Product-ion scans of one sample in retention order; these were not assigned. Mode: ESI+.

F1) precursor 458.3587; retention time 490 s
very strong [>50%] at m/z 458.352.
strong [15-50%] at m/z 166.087.
medium [4-15%] at m/z 120.083; 245.222; 189.018; 133.096; 121.104; 120.067; 175.144; 137.137; 167.128; 456.337; 455.338; 302.134.

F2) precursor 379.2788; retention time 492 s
very strong [>50%] at m/z 379.280.
medium [4-15%] at m/z 377.316; 377.367; 184.070; 212.196; 174.138; 317.262; 95.081; 137.133; 345.295; 174.106; 171.071; 227.139; 291.130.

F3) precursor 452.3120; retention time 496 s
very strong [>50%] at m/z 452.311.
medium [4-15%] at m/z 413.261; 436.392; 189.017.
weak [<4%] at m/z 414.270; 301.124; 450.298; 301.151; 433.363; 437.426; 208.206; 209.197; 135.120; 271.247.

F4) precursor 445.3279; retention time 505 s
very strong [>50%] at m/z 445.327.
medium [4-15%] at m/z 136.039; 424.380; 180.099; 426.396; 443.308.
weak [<4%] at m/z 414.312; 120.080; 425.382; 366.297; 374.304; 426.355; 428.387; 344.336.

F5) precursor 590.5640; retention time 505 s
very strong [>50%] at m/z 590.564.
weak [<4%] at m/z 588.546; 247.240; 545.336; 264.271; 265.250; 236.235; 363.330; 588.497; 557.552; 546.338; 149.130; 297.274; 556.555.

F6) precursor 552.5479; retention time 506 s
very strong [>50%] at m/z 552.549.
weak [<4%] at m/z 550.536; 550.432.

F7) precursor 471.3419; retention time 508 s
very strong [>50%] at m/z 471.346; 120.079.
strong [15-50%] at m/z 180.099.
medium [4-15%] at m/z 154.045; 120.038; 136.034; 121.076; 451.413; 469.338; 181.102; 163.070; 438.338; 180.073.
weak [<4%] at m/z 330.282.

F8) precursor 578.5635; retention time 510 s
very strong [>50%] at m/z 578.563.
medium [4-15%] at m/z 576.547.
weak [<4%] at m/z 576.438; 349.232; 575.416; 576.485; 533.333; 278.283; 534.340; 249.149; 576.365; 575.550; 285.270; 350.240.

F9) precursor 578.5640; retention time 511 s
very strong [>50%] at m/z 578.563.
medium [4-15%] at m/z 576.548.
weak [<4%] at m/z 349.234; 576.428; 575.420; 576.393; 533.337; 278.278; 534.333; 321.199; 537.541; 249.144.

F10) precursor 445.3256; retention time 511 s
very strong [>50%] at m/z 445.328.
strong [15-50%] at m/z 426.405.
medium [4-15%] at m/z 443.324; 398.303; 216.106; 248.145; 165.087; 414.351; 442.345; 193.121; 429.362; 428.402; 121.096; 173.138.

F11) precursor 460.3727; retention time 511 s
very strong [>50%] at m/z 460.371.
medium [4-15%] at m/z 440.418; 439.408; 457.337; 109.103; 400.325; 166.089; 458.394; 205.179; 400.301; 441.416; 191.147; 223.172; 428.394.

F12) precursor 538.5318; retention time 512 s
very strong [>50%] at m/z 538.531.
medium [4-15%] at m/z 536.515.
weak [<4%] at m/z 536.448; 536.419; 536.372; 535.381; 535.427; 342.309.

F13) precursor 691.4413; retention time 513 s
very strong [>50%] at m/z 184.072.
strong [15-50%] at m/z 691.435.
medium [4-15%] at m/z 251.088; 269.099; 689.475; 631.411; 689.557; 185.075; 688.463; 233.079.

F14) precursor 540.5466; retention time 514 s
very strong [>50%] at m/z 540.547.
strong [15-50%] at m/z 538.532.

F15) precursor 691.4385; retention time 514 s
very strong [>50%] at m/z 184.072.
strong [15-50%] at m/z 691.440; 269.100.
medium [4-15%] at m/z 251.090; 688.469; 689.486; 631.423; 233.080; 185.076; 205.084; 632.424.

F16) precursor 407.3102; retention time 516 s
very strong [>50%] at m/z 407.308.
medium [4-15%] at m/z 405.342; 184.066.
weak [<4%] at m/z 345.314; 264.274; 386.328; 318.317; 223.220; 119.085; 168.987; 111.082; 405.170; 373.322; 163.093.

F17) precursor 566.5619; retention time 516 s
very strong [>50%] at m/z 566.563.
strong [15-50%] at m/z 564.548.

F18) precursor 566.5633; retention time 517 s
very strong [>50%] at m/z 566.563.
medium [4-15%] at m/z 564.548.

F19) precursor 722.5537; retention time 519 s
very strong [>50%] at m/z 722.554.
strong [15-50%] at m/z 184.071.
medium [4-15%] at m/z 719.502; 720.523.
weak [<4%] at m/z 185.076; 542.494; 719.455; 719.626; 720.600; 397.237; 720.672; 542.463; 653.486; 666.502.

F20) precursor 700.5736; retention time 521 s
very strong [>50%] at m/z 184.072; 264.267.
medium [4-15%] at m/z 265.272; 320.148; 252.266; 185.075; 282.276; 700.566; 697.486; 697.674; 640.452; 698.484; 698.636.

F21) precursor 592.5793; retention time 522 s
very strong [>50%] at m/z 592.579.
medium [4-15%] at m/z 590.566.
weak [<4%] at m/z 590.436.

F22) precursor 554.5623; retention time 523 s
very strong [>50%] at m/z 554.564.
strong [15-50%] at m/z 552.549.
weak [<4%] at m/z 552.402.

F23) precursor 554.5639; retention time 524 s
very strong [>50%] at m/z 554.563.
strong [15-50%] at m/z 552.548.
weak [<4%] at m/z 551.538.

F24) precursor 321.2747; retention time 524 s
very strong [>50%] at m/z 319.309.
strong [15-50%] at m/z 109.074.

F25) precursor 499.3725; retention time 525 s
very strong [>50%] at m/z 499.376.
strong [15-50%] at m/z 208.204.
medium [4-15%] at m/z 209.210; 194.185; 236.232; 222.219; 208.177; 250.257; 226.215; 196.204; 497.368; 223.226.
weak [<4%] at m/z 158.960; 226.950.

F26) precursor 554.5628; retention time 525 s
very strong [>50%] at m/z 554.563.
medium [4-15%] at m/z 552.549.

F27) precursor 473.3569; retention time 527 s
very strong [>50%] at m/z 473.359.
medium [4-15%] at m/z 471.348; 471.386; 470.337; 187.087.
weak [<4%] at m/z 251.055; 144.071; 454.379; 453.369; 191.160; 200.956; 452.427; 454.438; 192.053.

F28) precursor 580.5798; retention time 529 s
very strong [>50%] at m/z 580.579.
medium [4-15%] at m/z 578.561.
weak [<4%] at m/z 578.443; 577.435.

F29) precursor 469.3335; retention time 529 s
very strong [>50%] at m/z 452.401; 203.072; 467.361; 466.449; 452.356; 439.366.
strong [15-50%] at m/z 217.181; 145.095; 454.412; 109.103; 258.228; 323.224; 330.170; 454.459.

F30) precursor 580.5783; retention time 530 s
very strong [>50%] at m/z 580.579.
medium [4-15%] at m/z 578.561.
weak [<4%] at m/z 577.436; 578.457.

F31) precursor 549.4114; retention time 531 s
very strong [>50%] at m/z 549.413; 313.179.
strong [15-50%] at m/z 265.177; 546.509; 547.398; 547.429.
medium [4-15%] at m/z 263.198; 546.438; 285.239; 266.183; 547.503; 546.389; 222.217; 547.353.

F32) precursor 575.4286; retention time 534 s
very strong [>50%] at m/z 575.428.
strong [15-50%] at m/z 572.515; 573.525; 265.174.
medium [4-15%] at m/z 573.461; 573.411; 556.556; 295.186; 311.249; 558.565.
weak [<4%] at m/z 571.515; 504.506; 501.524; 559.543.

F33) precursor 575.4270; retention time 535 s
very strong [>50%] at m/z 575.428; 572.521.
strong [15-50%] at m/z 573.521; 265.177; 572.585.
medium [4-15%] at m/z 573.414; 571.523; 558.564; 311.259; 295.189; 266.189; 557.548; 291.198; 559.564.

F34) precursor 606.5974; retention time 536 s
very strong [>50%] at m/z 606.597.
strong [15-50%] at m/z 604.580; 349.233; 604.457.
medium [4-15%] at m/z 603.450; 209.110.
weak [<4%] at m/z 603.599; 350.240; 321.190; 604.657; 294.200; 348.219; 121.099; 249.147.

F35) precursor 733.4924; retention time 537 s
very strong [>50%] at m/z 733.489; 184.073.
strong [15-50%] at m/z 731.530; 297.097; 730.522; 673.471.
medium [4-15%] at m/z 279.084; 674.474; 621.369; 207.106; 353.156; 561.340; 185.076; 235.092.

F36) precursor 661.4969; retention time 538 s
very strong [>50%] at m/z 661.500; 659.534; 659.490.
strong [15-50%] at m/z 658.504; 658.446.
medium [4-15%] at m/z 333.243; 658.576; 351.240; 323.218; 379.218; 533.464; 350.232; 209.116; 658.637.

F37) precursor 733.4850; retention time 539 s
very strong [>50%] at m/z 733.489; 184.072.
strong [15-50%] at m/z 297.096; 730.523; 279.084; 731.517.
medium [4-15%] at m/z 673.462; 561.344; 674.471; 621.353; 233.081; 257.102; 251.092; 239.094.

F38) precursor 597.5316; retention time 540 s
very strong [>50%] at m/z 597.532.
medium [4-15%] at m/z 594.593; 595.596.
weak [<4%] at m/z 532.471; 595.519; 526.539; 311.305; 595.449; 341.356; 594.461; 531.408; 582.559; 265.155; 550.540.

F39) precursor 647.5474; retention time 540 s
very strong [>50%] at m/z 647.542.
strong [15-50%] at m/z 264.268; 535.324; 645.485.
medium [4-15%] at m/z 583.435; 645.602; 644.592; 536.330; 265.274; 282.281; 644.468; 423.196; 613.603; 211.062.

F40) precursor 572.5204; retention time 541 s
very strong [>50%] at m/z 570.593; 569.584; 572.521.
medium [4-15%] at m/z 339.324; 313.325; 570.451; 365.345; 500.519; 568.581; 311.311; 367.373; 501.517; 556.543.

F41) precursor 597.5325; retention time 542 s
very strong [>50%] at m/z 597.531.
strong [15-50%] at m/z 594.592.
medium [4-15%] at m/z 595.597.
weak [<4%] at m/z 526.536; 594.492; 595.486; 595.464; 532.469; 527.529; 312.312; 311.296; 341.352; 531.379; 264.273.

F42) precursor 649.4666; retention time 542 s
very strong [>50%] at m/z 647.447.
strong [15-50%] at m/z 649.467; 647.544; 535.324.
medium [4-15%] at m/z 264.268; 213.074; 583.434; 536.331; 537.327; 647.307.

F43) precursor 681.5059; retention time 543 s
very strong [>50%] at m/z 681.504; 679.492.
strong [15-50%] at m/z 679.440; 399.248; 377.263; 397.234.
medium [4-15%] at m/z 369.243; 678.501; 373.237; 400.256; 678.618; 545.418; 678.578; 679.348.

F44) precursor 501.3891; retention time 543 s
very strong [>50%] at m/z 501.388.
medium [4-15%] at m/z 498.505; 158.957; 498.401.
weak [<4%] at m/z 152.109; 468.370; 470.419; 226.955; 264.261; 195.149; 107.084; 499.484; 265.270; 481.428.

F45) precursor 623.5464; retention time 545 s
very strong [>50%] at m/z 623.546.
strong [15-50%] at m/z 622.031.
medium [4-15%] at m/z 264.267.
weak [<4%] at m/z 540.004; 621.464; 620.604; 621.535; 621.624; 265.270; 477.985; 367.358; 475.995; 340.348.

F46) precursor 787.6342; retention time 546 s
very strong [>50%] at m/z 184.072; 405.312.
medium [4-15%] at m/z 406.317; 423.321; 785.556; 419.264; 185.077; 424.330; 785.630.

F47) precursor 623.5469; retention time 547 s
very strong [>50%] at m/z 623.547.
strong [15-50%] at m/z 622.032.
medium [4-15%] at m/z 540.006; 620.611; 264.265; 559.430; 621.615.
weak [<4%] at m/z 621.591; 558.015; 340.357; 621.895; 282.279; 621.513; 477.990.

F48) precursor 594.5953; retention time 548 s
very strong [>50%] at m/z 594.596.
strong [15-50%] at m/z 592.581.
weak [<4%] at m/z 592.476; 591.572.

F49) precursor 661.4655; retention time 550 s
very strong [>50%] at m/z 661.463.
strong [15-50%] at m/z 225.074; 601.443; 549.339; 659.520.
medium [4-15%] at m/z 489.316; 658.504; 602.442; 207.066; 377.191; 550.341; 437.217; 179.069; 161.060.

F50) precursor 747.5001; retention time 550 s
very strong [>50%] at m/z 251.090; 747.506.
strong [15-50%] at m/z 269.099; 744.541; 745.534; 205.081.
medium [4-15%] at m/z 233.077; 184.073; 252.095; 744.455; 687.493; 688.503; 308.153; 575.345.

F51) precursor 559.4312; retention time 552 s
very strong [>50%] at m/z 559.437.
medium [4-15%] at m/z 283.214; 311.242; 103.126; 135.116; 556.582; 208.216; 275.169.

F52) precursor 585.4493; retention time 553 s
very strong [>50%] at m/z 585.450.
medium [4-15%] at m/z 234.219; 283.225; 583.587; 177.016; 305.210.
weak [<4%] at m/z 583.492; 159.097; 583.434; 566.501; 149.125; 304.228; 325.326; 265.263.

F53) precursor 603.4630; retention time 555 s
very strong [>50%] at m/z 603.457.
strong [15-50%] at m/z 265.178.
medium [4-15%] at m/z 601.476; 601.576; 601.513; 339.336; 339.294; 322.303; 365.335; 601.431; 393.370; 319.228; 313.319; 533.421.

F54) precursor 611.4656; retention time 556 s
very strong [>50%] at m/z 611.470.
strong [15-50%] at m/z 609.457; 331.218; 608.614.
medium [4-15%] at m/z 317.198; 359.240; 333.226; 147.115; 327.335; 333.206; 355.215; 609.536; 608.462; 358.298.

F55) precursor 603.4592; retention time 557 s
very strong [>50%] at m/z 603.459.
strong [15-50%] at m/z 265.177; 601.474.
medium [4-15%] at m/z 601.586; 600.504; 601.545; 339.285; 265.143; 266.176; 367.372; 337.327; 600.463; 351.226; 349.203.

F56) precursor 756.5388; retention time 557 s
very strong [>50%] at m/z 756.540.
strong [15-50%] at m/z 184.071; 320.145.
medium [4-15%] at m/z 584.389; 696.518; 644.406; 391.248; 696.469; 697.503; 754.558; 585.393; 371.262; 274.146; 687.497.

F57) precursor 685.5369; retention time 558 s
very strong [>50%] at m/z 685.535; 683.517.
strong [15-50%] at m/z 377.268.
medium [4-15%] at m/z 682.514; 375.247; 547.439; 682.573; 378.269; 403.272; 237.135; 369.351; 682.648; 347.261; 401.260.

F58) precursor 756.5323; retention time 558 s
very strong [>50%] at m/z 756.536; 184.071.
strong [15-50%] at m/z 320.150; 696.525.
medium [4-15%] at m/z 584.387; 274.144; 391.252; 754.593; 302.143; 645.415; 644.417; 697.484; 341.194; 473.264.

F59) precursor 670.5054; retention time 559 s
very strong [>50%] at m/z 670.499.
strong [15-50%] at m/z 558.368.
medium [4-15%] at m/z 667.528; 446.244; 487.461; 559.377; 668.478; 668.517; 668.608; 363.255; 629.371.
weak [<4%] at m/z 413.258; 487.431; 135.114.

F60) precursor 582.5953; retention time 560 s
very strong [>50%] at m/z 582.594.
strong [15-50%] at m/z 580.580.
medium [4-15%] at m/z 331.222.
weak [<4%] at m/z 580.461; 579.570; 580.426; 579.443; 360.298; 332.229.

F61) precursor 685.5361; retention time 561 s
very strong [>50%] at m/z 685.538; 683.519.
strong [15-50%] at m/z 682.507; 682.567; 377.266.
medium [4-15%] at m/z 401.255; 375.249; 373.234; 399.251; 403.285; 369.334; 363.187; 347.242; 377.224.

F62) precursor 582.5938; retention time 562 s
very strong [>50%] at m/z 582.592.
strong [15-50%] at m/z 580.577.
medium [4-15%] at m/z 264.263.
weak [<4%] at m/z 331.219; 579.578; 580.460; 579.530; 580.416; 368.370; 95.082; 236.232.

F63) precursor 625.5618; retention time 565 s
very strong [>50%] at m/z 625.562.
medium [4-15%] at m/z 560.499; 622.028; 561.448.
weak [<4%] at m/z 623.036; 622.504; 623.586; 623.464; 540.002; 623.552; 623.508; 341.355; 341.203; 621.937.

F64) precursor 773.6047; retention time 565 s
very strong [>50%] at m/z 773.607.
strong [15-50%] at m/z 405.259; 341.209; 373.232.
medium [4-15%] at m/z 406.260; 637.481; 342.207; 663.407; 374.234; 771.579; 771.543.
weak [<4%] at m/z 771.487; 184.071; 770.604.

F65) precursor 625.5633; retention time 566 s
very strong [>50%] at m/z 625.563.
medium [4-15%] at m/z 622.020.
weak [<4%] at m/z 560.500; 561.445; 623.028; 623.513; 622.592; 339.340; 623.577; 539.993; 560.428; 622.484; 621.918; 341.350.

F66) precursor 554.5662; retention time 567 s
very strong [>50%] at m/z 554.565.
strong [15-50%] at m/z 552.549.
medium [4-15%] at m/z 551.630.
weak [<4%] at m/z 552.419; 311.175; 341.373; 313.323; 551.354; 552.350.

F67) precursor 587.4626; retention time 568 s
very strong [>50%] at m/z 587.467; 584.605.
strong [15-50%] at m/z 585.604; 264.269; 585.493; 236.237; 305.201.
medium [4-15%] at m/z 585.455; 585.532; 333.234; 585.415; 308.298; 583.613; 568.458.

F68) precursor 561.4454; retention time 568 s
very strong [>50%] at m/z 561.454.
strong [15-50%] at m/z 208.203; 290.281; 264.263; 262.245.
medium [4-15%] at m/z 308.287; 135.117; 559.475; 559.382; 278.287; 558.492; 327.333; 559.558; 558.587.

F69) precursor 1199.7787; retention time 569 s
very strong [>50%] at m/z 1199.775.
weak [<4%] at m/z 637.480; 663.485; 587.452; 1197.743; 588.467; 689.554; 563.453; 664.472; 899.649; 303.237.

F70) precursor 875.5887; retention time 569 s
very strong [>50%] at m/z 875.591; 323.112; 872.624.
strong [15-50%] at m/z 873.620; 259.100; 305.097.
medium [4-15%] at m/z 815.553; 816.562; 324.122; 379.169; 871.634; 277.109; 812.589; 295.109.

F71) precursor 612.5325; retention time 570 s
very strong [>50%] at m/z 612.533.
strong [15-50%] at m/z 609.608; 610.623.
medium [4-15%] at m/z 333.234; 351.333; 610.541; 609.521; 357.235; 596.592; 610.473; 597.578.
weak [<4%] at m/z 95.084; 360.326; 609.437.

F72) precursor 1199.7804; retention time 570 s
very strong [>50%] at m/z 1199.775.
medium [4-15%] at m/z 663.484; 637.480; 588.462; 637.396; 612.486; 593.453; 614.491.

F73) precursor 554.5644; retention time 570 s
very strong [>50%] at m/z 554.564.
strong [15-50%] at m/z 552.549.
medium [4-15%] at m/z 552.439; 551.633; 278.276.
weak [<4%] at m/z 264.270; 552.633; 327.334; 535.498; 298.348; 551.581; 313.328; 250.256; 274.225.

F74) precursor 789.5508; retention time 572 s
very strong [>50%] at m/z 789.551.
strong [15-50%] at m/z 297.097; 279.086.
medium [4-15%] at m/z 677.433; 786.586; 729.520; 787.592; 617.396; 730.531; 207.103; 184.071; 235.100.
weak [<4%] at m/z 233.077; 618.398.

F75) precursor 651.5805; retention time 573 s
very strong [>50%] at m/z 651.580.
medium [4-15%] at m/z 587.451; 649.529.
weak [<4%] at m/z 264.271; 649.467; 282.278; 648.530; 367.366; 604.597; 648.491; 648.611; 649.407; 365.357; 339.330.

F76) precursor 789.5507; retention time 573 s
very strong [>50%] at m/z 789.550.
strong [15-50%] at m/z 297.094; 279.087.
medium [4-15%] at m/z 729.519; 787.588; 786.580; 617.401; 677.420; 207.103; 184.073; 235.098; 730.533; 251.089; 261.076.

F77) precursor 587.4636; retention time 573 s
very strong [>50%] at m/z 587.467.
strong [15-50%] at m/z 584.598; 585.543; 264.268; 208.207; 585.582; 570.482; 571.492.
medium [4-15%] at m/z 585.623; 585.492; 585.419; 333.223; 500.512; 571.535.

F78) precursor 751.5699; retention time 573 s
very strong [>50%] at m/z 751.569.
medium [4-15%] at m/z 613.490.
weak [<4%] at m/z 469.316; 749.545; 614.477; 749.590; 470.314; 749.643; 748.503; 615.485; 709.508; 749.707; 748.599; 748.690.

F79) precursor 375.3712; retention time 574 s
very strong [>50%] at m/z 375.372.
medium [4-15%] at m/z 319.307; 165.140; 304.284; 150.115.
weak [<4%] at m/z 135.086; 193.171; 137.108; 373.369; 178.143; 108.074; 347.347; 358.350; 179.149.

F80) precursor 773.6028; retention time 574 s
very strong [>50%] at m/z 773.604; 405.259.
strong [15-50%] at m/z 341.206; 373.233.
medium [4-15%] at m/z 406.264; 342.211; 374.240.
weak [<4%] at m/z 639.497; 741.574; 407.268.

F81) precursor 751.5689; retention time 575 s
very strong [>50%] at m/z 751.568.
medium [4-15%] at m/z 613.474; 469.308.
weak [<4%] at m/z 614.485; 749.512; 749.736; 749.570; 470.305; 748.659; 749.687; 184.063; 469.242; 747.572; 748.572.

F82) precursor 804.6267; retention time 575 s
very strong [>50%] at m/z 804.632.
weak [<4%] at m/z 801.584; 802.595; 802.702; 800.618; 801.528; 184.075; 352.263; 255.084; 642.587; 203.063; 800.680; 642.547; 321.274.

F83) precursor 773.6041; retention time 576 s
very strong [>50%] at m/z 773.604; 405.258.
strong [15-50%] at m/z 341.206; 373.233; 406.264.
medium [4-15%] at m/z 342.212; 374.233.
weak [<4%] at m/z 639.494; 771.593.

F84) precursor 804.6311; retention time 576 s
very strong [>50%] at m/z 804.631.
weak [<4%] at m/z 801.582; 802.658; 802.577; 801.657; 642.573; 802.504; 184.074; 800.604; 624.539; 587.447.

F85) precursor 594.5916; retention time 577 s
very strong [>50%] at m/z 594.594; 592.578.
medium [4-15%] at m/z 592.482; 225.068; 368.364; 327.336; 591.559.
weak [<4%] at m/z 367.364; 591.409; 339.334; 355.363; 591.500; 335.255; 283.260.

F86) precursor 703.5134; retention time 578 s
very strong [>50%] at m/z 703.512.
strong [15-50%] at m/z 184.073; 591.387.
medium [4-15%] at m/z 592.391; 479.258; 639.495; 701.590.
weak [<4%] at m/z 304.151; 322.159; 286.140; 700.574; 480.261; 350.157; 190.121.

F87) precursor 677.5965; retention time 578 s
very strong [>50%] at m/z 677.596.
medium [4-15%] at m/z 675.539; 613.473.
weak [<4%] at m/z 675.444; 674.555; 341.359; 613.420; 367.372; 365.352; 674.508; 264.270; 629.569; 630.592; 278.281.

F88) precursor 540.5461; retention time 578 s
very strong [>50%] at m/z 540.549.
medium [4-15%] at m/z 538.527; 264.262.
weak [<4%] at m/z 537.522; 256.264; 252.266; 538.453; 311.299; 284.293; 537.448; 265.268; 282.278; 266.282; 302.273.

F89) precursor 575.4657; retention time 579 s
very strong [>50%] at m/z 575.472.
strong [15-50%] at m/z 573.536; 573.497; 264.270; 572.575; 222.226; 558.558; 572.508; 543.472; 319.216; 226.217; 282.263.
medium [4-15%] at m/z 572.462; 571.568.

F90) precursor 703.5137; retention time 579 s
very strong [>50%] at m/z 703.511.
strong [15-50%] at m/z 591.387; 184.072.
medium [4-15%] at m/z 592.390; 479.259; 639.496; 701.593.
weak [<4%] at m/z 286.138; 350.160; 591.274; 480.262; 462.280; 322.154; 304.156.

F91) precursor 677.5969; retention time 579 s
very strong [>50%] at m/z 677.595.
strong [15-50%] at m/z 675.553.
medium [4-15%] at m/z 613.472; 674.530.
weak [<4%] at m/z 613.414; 181.053; 264.266; 278.282; 317.240; 675.645; 629.551; 319.258; 674.438; 399.246.

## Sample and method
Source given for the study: animalia
Acquired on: maXis
Preparation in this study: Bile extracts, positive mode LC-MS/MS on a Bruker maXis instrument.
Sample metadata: material: intestine; method: positive mode LC-MS/MS, maXis
Dataset: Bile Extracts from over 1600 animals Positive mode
